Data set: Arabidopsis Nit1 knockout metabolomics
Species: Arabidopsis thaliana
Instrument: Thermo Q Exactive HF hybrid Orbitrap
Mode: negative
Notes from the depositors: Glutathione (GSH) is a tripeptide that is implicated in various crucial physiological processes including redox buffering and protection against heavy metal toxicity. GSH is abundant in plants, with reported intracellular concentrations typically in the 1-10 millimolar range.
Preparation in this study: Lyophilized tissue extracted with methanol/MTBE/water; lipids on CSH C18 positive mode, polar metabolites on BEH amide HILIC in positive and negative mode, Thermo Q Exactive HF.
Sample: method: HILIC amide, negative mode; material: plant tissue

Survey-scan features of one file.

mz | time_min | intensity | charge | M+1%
193.035 | 8.13 | 4.1e5 | - | -
285.086 | 8.13 | 4.0e5 | - | -
144.029 | 8.13 | 2.8e5 | - | -
209.121 | 8.13 | 2.7e5 | - | -
259.091 | 8.14 | 7.6e5 | 1 | 8
204.087 | 8.14 | 4.5e5 | - | -
88.987 | 8.14 | 3.0e5 | - | -
148.032 | 8.14 | 2.9e5 | 1 | 14
74.023 | 8.14 | 3.2e6 | - | -
320.054 | 8.14 | 1.2e6 | - | -
89.023 | 8.14 | 1.2e6 | - | -
230.043 | 8.14 | 6.9e5 | - | -
72.992 | 8.14 | 5.6e5 | - | -
72.008 | 8.14 | 4.6e5 | - | -
186.038 | 8.14 | 3.3e5 | - | -
203.028 | 8.14 | 3.2e5 | - | -
342.036 | 8.14 | 2.6e5 | - | -
85.028 | 8.14 | 2.3e5 | - | -
119.047 | 8.14 | 2.2e5 | - | -
133.017 | 8.15 | 2.0e6 | - | -
160.024 | 8.15 | 1.9e6 | - | -
370.099 | 8.15 | 9.9e5 | 1 | 15
132.986 | 8.15 | 8.9e5 | - | -
321.059 | 8.15 | 7.8e5 | 1 | 5
215.023 | 8.15 | 7.7e5 | - | -
160.061 | 8.15 | 7.4e5 | - | -
133.020 | 8.15 | 7.2e5 | - | -
304.034 | 8.15 | 5.2e5 | - | -
203.103 | 8.15 | 4.8e5 | - | -
272.018 | 8.15 | 4.7e5 | - | -
347.038 | 8.15 | 4.5e5 | - | -
133.022 | 8.15 | 3.8e5 | - | -
319.031 | 8.15 | 3.5e5 | - | -
326.073 | 8.15 | 2.9e5 | - | -
204.051 | 8.15 | 2.7e5 | - | -
395.120 | 8.15 | 2.4e5 | - | -
235.046 | 8.16 | 2.1e6 | 1 | 8
103.002 | 8.16 | 4.0e5 | - | -
332.084 | 8.16 | 3.1e5 | - | -
568.084 | 8.16 | 2.8e5 | - | -
101.023 | 8.17 | 1.8e6 | 1 | 5
286.057 | 8.17 | 6.2e5 | - | -
205.035 | 8.17 | 5.9e5 | - | -
348.057 | 8.17 | 2.2e5 | - | -
138.970 | 8.17 | 2.1e6 | - | -
91.002 | 8.17 | 2.0e6 | - | -
146.965 | 8.18 | 6.1e5 | - | -
94.980 | 8.18 | 3.6e5 | - | -
100.932 | 8.18 | 2.7e5 | - | -
243.062 | 8.19 | 6.8e5 | 1 | 11
217.991 | 8.20 | 6.2e5 | - | -
265.057 | 8.20 | 3.1e5 | - | -
110.984 | 8.20 | 1.2e6 | - | -
245.030 | 8.21 | 5.0e5 | 1 | 5
132.066 | 8.22 | 3.0e6 | 1 | 6
231.098 | 8.22 | 1.2e6 | 1 | 9
210.007 | 8.23 | 2.5e6 | 1 | 4
124.006 | 8.23 | 1.3e6 | - | -
160.061 | 8.23 | 1.1e6 | 1 | 8
166.017 | 8.23 | 9.9e5 | - | -
224.077 | 8.23 | 4.6e5 | - | -
133.039 | 8.23 | 2.6e5 | - | -
312.095 | 8.23 | 1.9e6 | - | -
344.040 | 8.23 | 4.4e5 | - | -
204.051 | 8.23 | 2.9e5 | - | -
160.061 | 8.24 | 1.5e6 | 1 | 6
300.073 | 8.25 | 6.9e5 | 1 | 16
256.083 | 8.25 | 4.8e5 | 1 | 15
271.069 | 8.25 | 4.3e5 | - | -
122.024 | 8.25 | 2.8e5 | - | -
133.436 | 8.26 | 2.3e5 | - | -
188.056 | 8.27 | 1.5e6 | - | -
265.039 | 8.27 | 4.1e5 | - | -
250.018 | 8.27 | 3.4e5 | - | -
339.093 | 8.27 | 2.9e5 | - | -
242.052 | 8.27 | 2.8e5 | - | -
236.089 | 8.27 | 2.7e5 | - | -
308.992 | 8.27 | 2.7e5 | - | -
332.084 | 8.27 | 2.6e5 | - | -
96.968 | 8.27 | 2.6e5 | - | -
131.158 | 8.27 | 2.4e5 | - | -
132.592 | 8.27 | 2.4e5 | - | -
255.054 | 8.27 | 4.0e6 | 1 | 8
207.051 | 8.27 | 3.4e6 | 1 | 9
163.060 | 8.27 | 3.3e6 | 1 | 8
89.023 | 8.27 | 2.7e6 | - | -
71.012 | 8.27 | 2.4e6 | - | -
146.965 | 8.27 | 2.2e6 | - | -
193.035 | 8.27 | 2.0e6 | 1 | 4
402.089 | 8.27 | 1.7e6 | 1 | 9
290.088 | 8.27 | 1.6e6 | 1 | 12
175.024 | 8.27 | 1.5e6 | - | -
202.035 | 8.27 | 1.3e6 | - | -
131.034 | 8.27 | 1.3e6 | - | -
353.036 | 8.27 | 1.1e6 | 1 | 11
101.023 | 8.27 | 1.1e6 | - | -
174.040 | 8.27 | 1.1e6 | - | -
72.992 | 8.27 | 9.3e5 | - | -
237.044 | 8.27 | 8.3e5 | 1 | 9
321.083 | 8.27 | 8.2e5 | 1 | 18
112.984 | 8.27 | 8.0e5 | - | -
291.047 | 8.27 | 8.0e5 | - | -
163.024 | 8.27 | 7.6e5 | - | -
335.026 | 8.27 | 6.3e5 | - | -
374.094 | 8.27 | 6.3e5 | - | -
376.110 | 8.27 | 6.1e5 | - | -
254.015 | 8.27 | 5.9e5 | - | -
105.018 | 8.27 | 5.5e5 | - | -
220.046 | 8.27 | 5.2e5 | - | -
239.059 | 8.27 | 4.8e5 | - | -
75.007 | 8.27 | 4.3e5 | - | -
177.040 | 8.27 | 4.3e5 | - | -
375.091 | 8.27 | 4.1e5 | - | -
117.018 | 8.27 | 4.1e5 | - | -
158.045 | 8.27 | 4.0e5 | - | -
375.114 | 8.27 | 3.9e5 | - | -
144.029 | 8.27 | 3.7e5 | - | -
131.082 | 8.27 | 3.6e5 | - | -
241.080 | 8.27 | 3.6e5 | - | -
154.998 | 8.27 | 3.5e5 | - | -
248.922 | 8.27 | 3.5e5 | - | -
345.104 | 8.27 | 3.3e5 | - | -
219.051 | 8.27 | 3.0e5 | - | -
258.071 | 8.27 | 2.8e5 | - | -
233.024 | 8.27 | 2.8e5 | - | -
414.104 | 8.27 | 2.7e5 | - | -
85.028 | 8.27 | 2.7e5 | - | -
278.052 | 8.27 | 2.6e5 | - | -
359.120 | 8.27 | 2.6e5 | - | -
175.060 | 8.27 | 2.6e5 | - | -
331.088 | 8.27 | 2.5e5 | - | -
307.041 | 8.27 | 2.4e5 | - | -
221.049 | 8.27 | 2.3e5 | - | -
116.927 | 8.27 | 2.3e5 | - | -
111.008 | 8.27 | 2.3e5 | - | -
267.055 | 8.27 | 2.2e5 | - | -
74.023 | 8.28 | 3.5e6 | 1 | 2
245.078 | 8.28 | 3.2e5 | - | -
245.114 | 8.29 | 3.5e5 | - | -
515.210 | 8.30 | 6.3e5 | - | -
213.078 | 8.30 | 3.4e5 | - | -
311.044 | 8.30 | 2.2e5 | - | -
607.175 | 8.30 | 3.4e5 | - | -
460.168 | 8.31 | 2.6e5 | - | -
515.162 | 8.32 | 5.3e5 | 1 | 20
491.162 | 8.33 | 2.3e6 | 1 | 19
521.173 | 8.33 | 1.5e6 | 1 | 24
96.778 | 8.33 | 1.2e6 | - | -
477.148 | 8.33 | 1.2e6 | 1 | 23
281.088 | 8.33 | 7.4e5 | - | -
96.780 | 8.33 | 6.7e5 | - | -
101.026 | 8.33 | 6.4e5 | - | -
623.205 | 8.33 | 4.9e5 | - | -
85.277 | 8.33 | 4.6e5 | - | -
101.028 | 8.33 | 3.6e5 | - | -
505.178 | 8.33 | 3.2e5 | - | -
229.937 | 8.33 | 3.1e5 | - | -
85.279 | 8.33 | 2.4e5 | - | -
415.110 | 8.33 | 2.4e5 | - | -
75.914 | 8.33 | 2.2e5 | - | -
377.086 | 8.33 | 4.0e6 | 1 | 12
551.184 | 8.33 | 3.5e6 | 1 | 23
61.987 | 8.33 | 3.3e6 | - | -
187.941 | 8.33 | 1.7e6 | - | -
311.099 | 8.33 | 1.3e6 | - | -
453.102 | 8.33 | 1.3e6 | 1 | 18
663.200 | 8.33 | 1.2e6 | 1 | 24
533.136 | 8.33 | 1.1e6 | 1 | 17
89.023 | 8.33 | 8.9e5 | - | -
549.168 | 8.33 | 7.3e5 | 1 | 26
232.931 | 8.33 | 6.0e5 | 1 | 23
431.104 | 8.33 | 4.5e5 | - | -
729.232 | 8.33 | 3.7e5 | 1 | 33
577.163 | 8.33 | 3.5e5 | - | -
439.086 | 8.33 | 3.4e5 | - | -
583.130 | 8.33 | 3.3e5 | - | -
471.076 | 8.33 | 3.2e5 | - | -
261.073 | 8.33 | 3.2e5 | - | -
513.146 | 8.33 | 2.8e5 | - | -
524.160 | 8.33 | 2.6e5 | - | -
160.061 | 8.34 | 2.2e6 | - | -
502.178 | 8.34 | 1.3e6 | 1 | 16
227.936 | 8.35 | 2.6e5 | - | -
588.155 | 8.36 | 5.0e5 | 1 | 30
133.041 | 8.36 | 4.7e5 | - | -
345.083 | 8.37 | 7.1e5 | - | -
192.069 | 8.37 | 5.2e5 | - | -
385.099 | 8.37 | 2.2e5 | - | -
226.039 | 8.38 | 7.3e5 | - | -
313.114 | 8.39 | 3.3e6 | 1 | 12
359.120 | 8.39 | 2.3e6 | 1 | 15
134.017 | 8.40 | 2.5e6 | - | -
538.178 | 8.40 | 7.0e5 | 1 | 23
479.162 | 8.40 | 6.4e5 | 1 | 21
146.965 | 8.40 | 5.8e5 | - | -
447.136 | 8.40 | 5.6e5 | 1 | 17
174.040 | 8.40 | 5.2e5 | - | -
349.091 | 8.40 | 3.9e5 | - | -
523.188 | 8.40 | 3.3e5 | 1 | 19
505.141 | 8.40 | 2.3e5 | - | -
91.002 | 8.40 | 1.8e6 | 1 | 4
531.205 | 8.40 | 1.1e6 | 1 | 19
503.210 | 8.40 | 1.0e6 | 1 | 19
101.023 | 8.40 | 7.8e5 | - | -
274.066 | 8.40 | 7.4e5 | 1 | 9
257.076 | 8.40 | 3.8e5 | - | -
291.047 | 8.40 | 2.9e5 | 1 | 20
219.051 | 8.40 | 2.6e5 | - | -
252.084 | 8.41 | 9.0e5 | 1 | 9
171.077 | 8.41 | 5.7e5 | - | -
105.018 | 8.41 | 3.1e5 | - | -
164.038 | 8.43 | 5.8e5 | - | -
217.991 | 8.43 | 5.4e5 | - | -
250.018 | 8.43 | 2.5e5 | - | -
146.965 | 8.44 | 9.4e5 | - | -
247.094 | 8.44 | 3.8e5 | 1 | 11
135.029 | 8.45 | 1.8e6 | - | -
300.057 | 8.45 | 6.5e5 | - | -
230.039 | 8.45 | 5.3e5 | - | -
374.094 | 8.45 | 4.2e5 | - | -
190.071 | 8.45 | 2.8e5 | - | -
237.061 | 8.45 | 4.0e6 | 1 | 9
203.103 | 8.45 | 7.4e5 | - | -
319.091 | 8.45 | 4.7e5 | - | -
587.160 | 8.45 | 3.9e5 | - | -
110.984 | 8.46 | 3.1e5 | - | -
164.071 | 8.46 | 2.8e5 | - | -
135.029 | 8.47 | 3.0e6 | - | -
133.016 | 8.47 | 2.8e6 | - | -
135.017 | 8.47 | 1.5e6 | - | -
71.012 | 8.47 | 1.5e6 | - | -
89.023 | 8.47 | 1.4e6 | - | -
242.080 | 8.47 | 1.3e6 | - | -
132.986 | 8.47 | 1.1e6 | - | -
133.007 | 8.47 | 9.8e5 | - | -
88.987 | 8.47 | 7.1e5 | - | -
72.992 | 8.47 | 5.9e5 | - | -
459.184 | 8.47 | 5.6e5 | - | -
457.168 | 8.47 | 3.8e5 | - | -
117.018 | 8.47 | 3.3e5 | - | -
61.260 | 8.47 | 1.3e6 | - | -
132.985 | 8.47 | 1.1e6 | - | -
133.019 | 8.47 | 9.5e5 | - | -
329.087 | 8.47 | 8.5e5 | - | -
142.951 | 8.47 | 8.4e5 | - | -
147.218 | 8.47 | 8.2e5 | - | -
487.179 | 8.47 | 7.5e5 | - | -
208.057 | 8.47 | 6.7e5 | - | -
61.261 | 8.47 | 6.6e5 | - | -
502.146 | 8.47 | 6.6e5 | - | -
659.269 | 8.47 | 5.0e5 | - | -
144.583 | 8.47 | 4.1e5 | - | -
173.008 | 8.47 | 4.1e5 | - | -
145.540 | 8.47 | 3.6e5 | - | -
109.040 | 8.48 | 2.5e6 | - | -
101.071 | 8.48 | 1.7e6 | - | -
144.581 | 8.48 | 1.3e6 | - | -
145.543 | 8.48 | 1.2e6 | - | -
230.013 | 8.48 | 1.1e6 | - | -
237.044 | 8.48 | 7.8e5 | - | -
142.949 | 8.48 | 7.3e5 | - | -
213.049 | 8.48 | 4.5e5 | - | -
149.086 | 8.48 | 4.5e5 | - | -
125.035 | 8.49 | 1.2e6 | - | -
133.019 | 8.49 | 1.1e6 | - | -
147.220 | 8.49 | 6.8e5 | - | -
133.042 | 8.50 | 1.0e6 | - | -
84.044 | 8.50 | 6.8e5 | - | -
314.117 | 8.50 | 3.4e5 | - | -
116.034 | 8.50 | 2.6e6 | - | -
245.034 | 8.50 | 2.5e6 | - | -
74.023 | 8.50 | 2.0e6 | - | -
98.024 | 8.50 | 1.1e6 | - | -
190.035 | 8.51 | 3.5e6 | - | -
381.079 | 8.51 | 2.0e6 | - | -
84.269 | 8.51 | 8.8e5 | - | -
84.271 | 8.51 | 4.3e5 | - | -
343.098 | 8.51 | 4.3e5 | - | -
72.008 | 8.52 | 1.6e6 | - | -
115.014 | 8.52 | 9.2e5 | - | -
432.150 | 8.52 | 8.8e5 | - | -
366.090 | 8.52 | 2.2e6 | 1 | 11
187.072 | 8.52 | 2.2e6 | - | -
232.979 | 8.52 | 8.7e5 | - | -
421.098 | 8.52 | 7.2e5 | - | -
105.037 | 8.52 | 6.9e5 | - | -
225.004 | 8.52 | 3.8e5 | - | -
146.064 | 8.53 | 2.9e6 | - | -
417.067 | 8.53 | 2.6e5 | - | -
309.069 | 8.53 | 2.3e5 | - | -
115.014 | 8.54 | 3.4e6 | - | -
91.002 | 8.54 | 1.9e6 | - | -
158.020 | 8.54 | 1.5e6 | - | -
389.058 | 8.54 | 4.4e5 | - | -
274.973 | 8.54 | 3.7e5 | - | -
367.074 | 8.54 | 3.3e5 | - | -
343.995 | 8.54 | 2.7e5 | - | -
96.959 | 8.54 | 2.7e5 | - | -
176.043 | 8.55 | 1.5e6 | - | -
385.122 | 8.55 | 1.1e6 | - | -
341.095 | 8.55 | 9.8e5 | - | -
291.070 | 8.55 | 8.9e5 | - | -
87.775 | 8.55 | 7.9e5 | - | -
133.037 | 8.55 | 6.9e5 | - | -
87.777 | 8.55 | 4.0e5 | - | -
355.111 | 8.55 | 3.3e5 | - | -
90.031 | 8.55 | 2.8e5 | - | -
413.099 | 8.55 | 2.3e5 | - | -
373.084 | 8.55 | 2.0e6 | - | -
168.990 | 8.55 | 4.3e5 | - | -
345.046 | 8.55 | 4.0e5 | - | -
383.106 | 8.55 | 3.5e5 | - | -
265.057 | 8.55 | 3.2e5 | - | -
549.139 | 8.55 | 2.8e5 | - | -
133.016 | 8.56 | 1.9e6 | 1 | 8
238.043 | 8.56 | 1.7e6 | - | -
210.070 | 8.56 | 8.1e5 | 1 | 26
197.989 | 8.56 | 6.4e5 | - | -
131.045 | 8.56 | 6.0e5 | - | -
276.036 | 8.56 | 5.0e5 | - | -
273.025 | 8.56 | 3.7e5 | - | -
244.963 | 8.56 | 3.6e5 | - | -
111.008 | 8.56 | 3.2e5 | - | -
172.022 | 8.56 | 2.9e5 | - | -
165.047 | 8.56 | 2.7e5 | - | -
103.743 | 8.56 | 2.3e5 | - | -
318.046 | 8.56 | 2.3e5 | - | -
235.046 | 8.57 | 9.3e5 | - | -
231.060 | 8.57 | 5.5e5 | - | -
217.083 | 8.57 | 4.6e5 | - | -
302.072 | 8.57 | 4.0e5 | - | -
234.025 | 8.57 | 3.1e5 | - | -
145.013 | 8.57 | 2.6e5 | - | -
343.098 | 8.57 | 2.5e5 | - | -
261.073 | 8.57 | 2.3e5 | - | -
281.088 | 8.57 | 2.2e5 | - | -
221.030 | 8.58 | 1.1e6 | - | -
233.030 | 8.58 | 3.0e5 | - | -
254.015 | 8.58 | 2.9e5 | - | -
204.051 | 8.58 | 2.6e5 | - | -
131.034 | 8.58 | 2.3e6 | - | -
91.002 | 8.58 | 1.9e6 | - | -
332.084 | 8.58 | 1.7e6 | - | -
163.024 | 8.58 | 9.0e5 | - | -
260.025 | 8.58 | 6.1e5 | - | -
180.059 | 8.58 | 5.3e5 | - | -
174.040 | 8.58 | 5.2e5 | - | -
306.049 | 8.58 | 4.6e5 | - | -
233.078 | 8.58 | 4.5e5 | - | -
517.164 | 8.58 | 4.3e5 | - | -
117.018 | 8.58 | 3.5e5 | - | -
173.008 | 8.58 | 3.5e5 | - | -
248.078 | 8.58 | 3.2e5 | - | -
353.036 | 8.58 | 2.9e5 | - | -
455.097 | 8.58 | 2.8e5 | - | -
178.043 | 8.58 | 2.7e5 | - | -
223.028 | 8.58 | 2.5e5 | - | -
216.023 | 8.59 | 7.4e5 | - | -
167.044 | 8.59 | 6.9e5 | - | -
269.088 | 8.59 | 3.8e5 | - | -
165.078 | 8.59 | 3.4e5 | - | -
445.143 | 8.59 | 3.3e5 | - | -
291.047 | 8.59 | 2.9e5 | - | -
329.083 | 8.60 | 7.8e5 | - | -
254.982 | 8.60 | 4.1e5 | - | -
91.002 | 8.60 | 1.8e6 | - | -
401.141 | 8.60 | 8.0e5 | - | -
194.041 | 8.60 | 5.6e5 | - | -
248.023 | 8.60 | 3.5e5 | - | -
63.991 | 8.60 | 2.3e5 | - | -
154.998 | 8.60 | 2.3e5 | - | -
148.060 | 8.61 | 1.5e6 | - | -
111.019 | 8.61 | 1.3e6 | - | -
163.060 | 8.61 | 1.0e6 | - | -
88.987 | 8.61 | 7.4e5 | - | -
96.968 | 8.61 | 7.1e5 | - | -
72.992 | 8.61 | 6.6e5 | - | -
132.897 | 8.61 | 6.4e5 | - | -
129.231 | 8.61 | 5.6e5 | - | -
130.633 | 8.61 | 4.8e5 | - | -
131.458 | 8.61 | 4.5e5 | - | -
71.024 | 8.61 | 4.4e5 | - | -
96.008 | 8.61 | 3.9e5 | - | -
168.970 | 8.61 | 3.4e5 | - | -
269.027 | 8.61 | 3.3e5 | - | -
132.042 | 8.62 | 3.3e6 | - | -
70.028 | 8.62 | 1.0e6 | - | -
301.056 | 8.62 | 9.7e5 | - | -
199.033 | 8.62 | 5.0e5 | - | -
473.163 | 8.63 | 3.1e6 | 1 | 20
186.051 | 8.63 | 1.0e6 | - | -
300.081 | 8.63 | 1.7e6 | - | -
266.070 | 8.63 | 1.2e6 | 1 | 17
133.040 | 8.63 | 9.7e5 | - | -
404.105 | 8.63 | 9.5e5 | - | -
215.032 | 8.63 | 9.0e5 | - | -
277.104 | 8.63 | 8.7e5 | - | -
263.089 | 8.63 | 8.3e5 | - | -
224.056 | 8.63 | 8.1e5 | - | -
100.932 | 8.63 | 7.6e5 | - | -
